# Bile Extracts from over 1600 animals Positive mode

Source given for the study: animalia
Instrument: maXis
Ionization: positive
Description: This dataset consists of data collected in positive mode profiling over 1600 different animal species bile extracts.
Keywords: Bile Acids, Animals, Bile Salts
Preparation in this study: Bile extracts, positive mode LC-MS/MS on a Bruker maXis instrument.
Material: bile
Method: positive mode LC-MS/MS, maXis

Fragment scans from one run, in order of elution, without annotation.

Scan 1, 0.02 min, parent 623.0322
540.007 100
623.034 92
477.989 38
558.016 32
475.997 27
393.968 23
455.986 18
413.979 15
415.971 14
541.008 13
331.955 13
351.956 11
289.943 9
373.961 7
125.996 7
457.985 6
269.940 6
287.948 5
290.928 5
353.953 5
395.965 5
559.025 5
416.956 4
478.994 4
274.935 4
204.976 4
309.952 4
333.951 4

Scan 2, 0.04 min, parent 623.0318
540.006 100
623.030 81
477.989 35
558.017 32
455.988 25
393.971 21
475.993 17
415.970 14
413.977 12
541.009 11
331.952 11
289.942 8
457.984 7
351.959 7
353.958 6
478.982 6
269.939 5
287.949 5
274.927 5
290.924 5
559.021 4
373.961 4
248.977 4
349.964 4
247.935 3
292.925 3
333.942 3
352.942 3

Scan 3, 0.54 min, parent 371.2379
254.161 100
195.114 86
118.088 32
255.167 16
196.113 13
194.131 11
237.132 9
256.170 8
327.190 8
195.073 7
120.084 7
136.064 6
197.134 6
211.116 5
166.128 5
125.076 5
254.091 5
129.103 4
106.057 4
198.124 4
144.069 4
327.138 4
211.142 4
257.166 4
178.068 3
192.066 3
197.102 3
148.119 3

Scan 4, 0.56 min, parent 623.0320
540.006 100
623.034 94
477.987 42
455.989 31
558.018 30
393.973 29
475.990 23
413.971 19
415.966 14
541.004 14
331.955 14
351.962 13
353.951 8
457.989 8
291.940 8
309.948 7
333.949 7
287.949 7
395.966 6
204.976 6
290.931 6
329.960 6
478.983 6
125.994 6
373.965 6
289.945 6
269.939 5
292.921 5

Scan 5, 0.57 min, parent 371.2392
254.163 100
195.114 62
118.089 32
255.166 11
196.124 9
197.129 7
254.105 6
256.179 5
256.159 5
227.110 4
169.992 4
174.058 4
228.122 4
239.153 4
225.121 4
136.064 4
254.065 4
236.088 4
237.129 4
194.121 4
196.102 4
226.121 4
257.182 4
243.074 3
369.265 3
256.055 3
133.100 3
169.137 3

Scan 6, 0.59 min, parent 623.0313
540.004 100
623.034 82
477.989 35
558.017 29
455.990 22
393.974 18
475.990 17
415.976 16
541.008 13
413.976 11
331.948 10
351.958 9
269.935 7
290.935 7
333.950 6
289.945 6
311.945 6
457.990 6
287.949 6
274.941 5
371.971 5
329.965 5
478.986 4
291.937 4
373.969 4
353.956 4
354.934 4
395.965 4

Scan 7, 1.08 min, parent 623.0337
540.007 100
623.033 74
477.990 35
558.016 28
475.992 24
393.972 23
455.987 19
413.976 13
415.974 12
331.949 12
541.006 10
351.962 9
457.988 9
289.942 9
333.949 5
291.943 5
478.983 5
395.965 5
311.946 5
290.925 4
391.977 4
414.961 4
125.994 4
353.958 4
204.974 4
539.882 4
287.943 4
247.926 4

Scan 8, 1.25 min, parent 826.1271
622.033 100
188.071 49
205.097 24
623.045 18
189.076 10
540.006 9
536.613 7
144.084 6
146.061 6
621.884 6
262.153 6
651.610 6
391.100 6
393.990 5
730.222 5
622.995 5

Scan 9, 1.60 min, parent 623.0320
540.005 100
623.032 90
477.989 43
558.014 31
393.972 25
475.994 22
455.986 20
415.968 15
413.977 14
541.012 12
331.954 11
289.943 11
351.957 9
457.983 8
395.966 7
291.934 6
287.945 6
329.951 5
352.944 5
333.945 5
353.957 5
416.970 5
478.997 5
204.976 5
309.949 5
414.958 5
311.944 4
391.974 4

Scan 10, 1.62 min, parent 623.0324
540.006 100
623.031 91
477.990 44
558.021 37
475.993 33
393.970 33
455.989 25
413.976 19
415.971 18
541.008 12
331.956 12
351.957 11
478.986 9
289.944 8
457.978 8
269.934 7
329.956 7
287.949 7
373.967 7
125.996 6
353.951 6
204.979 6
291.944 6
494.005 5
333.946 5
391.977 5
309.953 5
352.940 5

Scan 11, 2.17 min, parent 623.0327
540.006 100
623.031 87
477.991 46
558.016 44
455.988 27
393.972 27
475.994 27
413.975 19
331.954 16
541.012 16
415.968 15
351.959 12
289.944 10
457.978 9
290.929 7
353.951 7
559.022 6
125.995 6
269.940 6
309.949 6
416.952 5
411.981 5
333.949 5
373.966 5
329.954 5
478.982 5
291.942 5
494.008 5

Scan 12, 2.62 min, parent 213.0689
185.073 100
167.060 18
186.079 15
140.051 10
194.085 7
119.053 6
186.049 6
187.118 4
179.118 4
168.089 4
153.133 4
168.070 4

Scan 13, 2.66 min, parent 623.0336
623.033 100
540.008 89
477.992 37
558.022 33
475.995 30
393.973 24
415.970 22
455.989 21
413.978 15
541.001 15
331.952 10
289.943 10
351.958 8
457.977 7
478.976 7
353.948 7
539.896 6
329.957 6
373.963 6
395.967 6
291.936 5
333.951 5
125.996 5
349.972 5
290.919 5
247.934 5
245.936 5
393.903 4

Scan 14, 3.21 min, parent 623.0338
540.007 100
623.033 83
477.990 37
558.018 35
393.973 24
475.994 23
413.976 21
455.984 20
415.969 15
331.953 12
541.007 10
351.958 9
289.943 9
539.893 8
329.960 7
457.987 7
478.991 6
395.961 6
290.928 6
311.947 5
291.940 4
287.951 4
373.965 4
353.956 4
269.938 4
349.965 4
391.976 4
559.026 4

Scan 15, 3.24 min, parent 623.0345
540.006 100
623.032 93
477.989 45
558.017 33
393.972 26
455.983 21
475.998 21
413.976 17
415.973 16
331.955 14
541.008 12
351.960 10
287.947 9
457.988 7
289.946 6
291.943 6
373.965 5
204.976 5
290.928 5
478.981 5
329.958 5
269.936 5
395.969 5
247.938 4
333.952 4
391.974 4
371.974 4
411.984 4

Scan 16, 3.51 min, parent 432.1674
130.054 100
112.042 19
162.024 14
239.110 14
129.108 14
110.079 12
156.109 10
144.015 10
161.133 9
226.124 9
169.107 8
207.103 8
97.032 8
175.120 8
182.067 8
180.098 7
221.140 7
197.135 7
173.136 7
328.159 7
221.101 7
274.128 7
283.161 7
357.144 7
171.117 6
201.122 6
131.047 6
213.100 6

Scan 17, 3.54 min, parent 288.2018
175.122 100
158.091 21
116.072 20
129.106 19
141.106 15
271.181 13
185.086 12
100.077 12
156.106 12
117.074 12
215.135 11
229.137 11
181.092 10
110.074 10
212.131 10
136.075 9
183.117 9
152.070 9
224.103 9
130.094 8
210.126 8
256.159 8
176.119 8
115.089 8
144.106 8
147.108 8
112.091 8
170.073 8

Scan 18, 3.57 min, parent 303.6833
126.025 100
129.107 26
143.118 22
147.119 12
144.105 11
181.106 10
130.088 10
146.080 10
199.072 10
128.023 9
172.104 8
157.113 8
270.194 8
227.124 8
112.121 8
119.091 8
108.012 8
175.121 7
116.079 7
201.117 7
174.096 7
254.145 7
262.133 7
197.133 7
172.070 7
209.119 7
129.085 7
132.102 6

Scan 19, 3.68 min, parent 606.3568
606.356 100
481.342 12
561.331 7
482.339 5
562.337 4
550.249 3
588.297 2
482.284 2
241.098 2
129.107 2
199.149 2
136.080 2
551.248 1
283.110 1
114.070 1
479.282 1
568.219 1
480.358 1
284.114 1
482.218 1
301.118 1
195.112 1
589.354 1
590.325 1
561.233 1
298.138 1
478.257 1
213.112 1

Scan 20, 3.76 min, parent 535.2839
535.280 100
410.266 40
148.006 18
533.301 13
217.162 9
411.276 8
199.150 8
194.119 7
208.063 7
126.021 6
462.272 6
159.117 6
337.256 5
197.128 5
408.293 5
484.240 4
211.149 4
463.277 4
520.247 4
173.133 4
145.108 4
175.150 4
195.118 4
342.163 4
129.106 3
502.260 3
121.106 3
241.154 3

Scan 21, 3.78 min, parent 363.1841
126.025 100
127.035 41
185.101 18
186.107 16
108.015 7
230.094 5
128.022 5
361.195 4
335.235 3

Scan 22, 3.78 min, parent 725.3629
681.372 100
682.376 38
556.359 27
725.361 19
683.374 16
663.364 16
186.108 14
604.287 12
127.035 9
622.297 9
664.361 8
557.358 6
605.294 6
538.346 4
558.352 3
623.300 3
684.371 3

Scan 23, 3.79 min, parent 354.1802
126.024 100
108.017 20
248.160 15
129.105 13
345.201 12
257.191 11
120.086 11
175.122 11
255.146 10
226.161 10
255.115 8
157.107 8
182.093 8
307.113 8
127.025 8
320.198 7
196.156 7
181.119 7
109.065 7
116.075 7
253.140 7
322.185 7
141.105 7
215.117 7
271.174 7
126.066 7
138.125 6
213.125 6

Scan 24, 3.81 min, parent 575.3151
575.313 100
450.298 27
451.299 8
452.298 2
449.318 1
233.140 1

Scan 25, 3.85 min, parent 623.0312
540.005 100
623.035 99
477.990 49
558.022 30
475.995 28
393.967 22
455.984 20
413.976 19
541.009 16
415.972 12
331.954 10
457.984 9
289.946 7
351.961 7
478.998 6
559.021 6
373.967 6
247.934 5
292.926 5
287.947 5
311.948 5
291.940 5
333.956 5
353.953 4
494.009 4
269.937 4
309.951 4
290.926 4

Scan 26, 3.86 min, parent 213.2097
112.115 100
110.077 16
211.132 15
120.080 15
113.116 13
112.091 10
129.140 10
130.083 8
143.083 7
129.109 7
134.062 6
123.085 5
185.087 5
152.072 5
173.077 5
110.060 5
175.113 4
149.065 4
168.120 4
158.102 4
183.121 4
137.045 4
140.087 4
124.073 4
154.066 4
129.089 4
196.115 4
97.079 4

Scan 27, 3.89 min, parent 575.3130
575.312 100
450.299 21
451.302 7
449.313 1
233.143 1
234.147 1
573.306 1
129.105 1
452.308 1
450.190 1
217.159 1

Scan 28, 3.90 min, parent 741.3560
572.351 100
616.343 38
573.353 34
741.360 32
617.343 12
574.353 11
554.340 8
513.281 7
618.344 5
555.348 4
697.374 4

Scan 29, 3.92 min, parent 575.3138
575.313 100
450.299 34
126.022 12
355.261 7
451.302 7
337.251 7
480.285 7
462.264 4
159.120 4
449.315 3
451.255 2
573.334 2
481.279 2
227.141 2
147.118 2
319.251 2
233.149 2
255.213 2
573.274 2
244.166 2
536.229 2
309.254 2
227.184 2
223.109 2
554.253 2
161.132 1
244.103 1
199.151 1

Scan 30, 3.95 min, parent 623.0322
623.032 100
540.005 94
477.990 44
558.015 31
393.971 26
475.993 24
455.989 20
415.975 16
541.005 15
413.980 15
331.954 14
351.960 11
373.963 8
289.943 8
621.313 7
395.961 7
457.980 7
353.958 6
287.951 6
269.937 5
290.928 5
391.970 5
274.934 5
349.963 5
309.955 5
333.951 5
311.948 4
478.990 4

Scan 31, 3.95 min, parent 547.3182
335.237 100
478.251 49
460.254 48
126.026 40
99.057 40
336.244 36
199.074 31
353.242 30
209.135 28
145.062 25
227.143 21
423.301 19
253.158 19
159.121 17
479.272 17
496.276 17
211.149 16
201.132 16
424.270 15
255.209 13
130.052 13
208.068 13
159.094 12
182.081 12
230.092 12
105.071 12
279.177 12
461.260 12

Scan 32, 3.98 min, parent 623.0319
540.007 100
623.032 89
477.990 39
558.016 38
475.995 22
455.988 21
393.971 20
413.975 15
415.975 13
541.009 12
331.955 12
203.226 11
351.959 10
457.982 6
559.017 5
289.941 5
478.990 5
245.935 5
373.966 5
204.976 4
371.972 4
125.993 4
291.942 4
333.947 4
335.236 4
353.961 4
602.031 4
290.925 4

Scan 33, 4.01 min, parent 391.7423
203.224 100
129.141 31
201.167 12
112.115 12
339.267 11
204.227 10
208.063 9
215.182 8
126.026 7
321.257 4
189.169 4
288.123 3
175.145 3

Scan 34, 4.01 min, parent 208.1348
120.083 100
121.085 16
103.056 12
120.055 8
131.055 6
170.024 5
112.090 5
104.058 5
138.124 4
114.057 4
102.052 4
108.029 4

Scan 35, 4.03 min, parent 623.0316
540.006 100
623.032 96
477.988 39
558.015 35
393.971 23
475.990 23
455.983 22
415.975 17
413.977 14
331.954 14
541.007 14
351.960 9
457.979 7
289.944 6
287.947 5
373.965 5
395.967 5
559.021 5
333.950 5
416.961 5
291.942 5
478.981 4
329.961 4
311.950 4
352.944 4
607.313 4
353.955 4
267.941 4

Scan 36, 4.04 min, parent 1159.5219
464.281 100
465.284 46
462.259 32
482.291 23
480.279 19
463.261 16
483.298 11
466.253 10
498.278 10
517.314 10
203.222 9
466.290 9
481.279 9
484.285 8
516.304 7
516.206 7
718.522 7
1000.603 6
642.346 6
500.265 6
338.256 6
201.172 6
500.322 5
356.664 5
517.267 5
643.314 5
981.622 5
1015.552 4

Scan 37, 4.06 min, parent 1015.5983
462.266 100
480.276 35
463.269 31
498.286 18
337.252 16
464.274 11
481.279 11
516.300 7
499.292 5
482.279 4
338.254 4

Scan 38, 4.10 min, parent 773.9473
462.266 100
480.277 40
463.270 33
337.252 27
498.287 23
516.298 21
208.065 15
481.281 12
464.269 11
499.290 8
517.301 7
338.254 7
482.277 4
538.279 4
319.243 3

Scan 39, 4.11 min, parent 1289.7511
516.298 100
482.296 47
462.265 40
498.287 40
464.274 39
517.303 36
999.611 26
480.270 25
500.301 23
465.281 22
1015.592 19
1032.608 14
1016.616 14
481.280 13
1000.614 13
463.271 13
483.297 12
574.341 12
1031.601 11
499.302 11
518.296 11
538.332 11
501.305 10
538.289 9
997.579 9
1014.583 8
517.244 8
539.284 7

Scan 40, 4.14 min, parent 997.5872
464.281 100
465.285 31
482.291 19
466.283 7
483.295 5
500.302 4

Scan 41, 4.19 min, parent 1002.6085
464.281 100
465.285 38
482.292 18
466.283 11
483.295 5
500.303 4

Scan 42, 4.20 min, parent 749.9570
464.282 100
465.285 30
482.293 12
466.283 9
483.297 4
339.268 3

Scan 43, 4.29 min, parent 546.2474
145.064 100
199.072 51
99.059 21
181.062 20
256.094 20
130.050 16
127.052 14
153.066 14
200.076 13
209.135 12
211.067 10
146.066 10
257.077 9
274.089 8
271.132 7
131.048 6
271.106 5
253.124 5
136.040 5
111.030 5
212.073 5
314.177 5
237.130 5
324.152 5
418.208 5
213.082 4
173.093 4
222.185 4

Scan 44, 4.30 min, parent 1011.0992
464.282 100
522.286 63
482.293 39
465.286 27
523.289 17
500.302 16
483.294 13
462.265 11
516.298 10
999.602 9
480.278 9
498.285 8
504.270 8
466.282 7
524.288 7
1000.602 6
501.303 4
484.297 4

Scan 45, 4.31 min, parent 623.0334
540.005 100
623.032 78
477.987 35
558.017 34
475.992 23
393.969 21
455.987 17
541.011 14
415.971 13
413.974 13
331.954 10
289.944 9
351.961 9
457.981 8
478.985 6
287.949 6
269.939 6
559.023 5
329.958 5
290.926 5
333.951 5
500.318 5
353.958 4
291.942 4
311.945 4
395.965 4
245.936 3
349.964 3

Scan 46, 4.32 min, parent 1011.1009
464.281 100
522.284 74
482.292 38
465.284 31
523.287 19
500.302 16
483.294 10
462.265 10
466.287 9
524.288 9
999.593 8
480.278 7
516.301 7
484.292 7
501.311 6
498.285 6
504.276 6
1000.611 4

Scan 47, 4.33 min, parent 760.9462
464.281 100
522.285 58
465.285 31
504.277 26
486.260 22
523.292 15
482.291 11
466.280 8
505.277 7
462.269 6
487.269 5
339.269 5
148.007 5
483.296 5
524.283 4

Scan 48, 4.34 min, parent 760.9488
464.282 100
522.284 51
465.282 34
504.277 28
486.264 25
523.286 18
482.291 10
466.284 8
524.287 8
487.270 7
505.276 7
148.006 5
462.266 5
208.063 4
339.268 4
483.294 4

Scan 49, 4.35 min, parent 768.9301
464.281 100
465.285 36
466.282 12
502.228 8
339.269 7
201.169 6
482.300 6
522.290 5
340.273 3
503.232 3

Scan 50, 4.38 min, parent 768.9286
464.283 100
465.280 30
466.282 11
482.282 8
464.200 6
502.226 6
522.289 5
339.263 4
201.166 4
208.070 3

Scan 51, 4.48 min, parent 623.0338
540.006 100
623.032 94
477.990 38
558.017 32
475.994 24
393.970 23
455.986 21
413.977 18
415.972 14
331.956 13
541.007 13
289.943 10
351.960 10
287.945 7
395.965 6
333.949 6
329.961 6
457.984 6
291.940 5
352.941 5
478.988 5
290.931 5
559.015 5
204.973 4
269.938 4
353.960 4
311.945 4
274.934 4
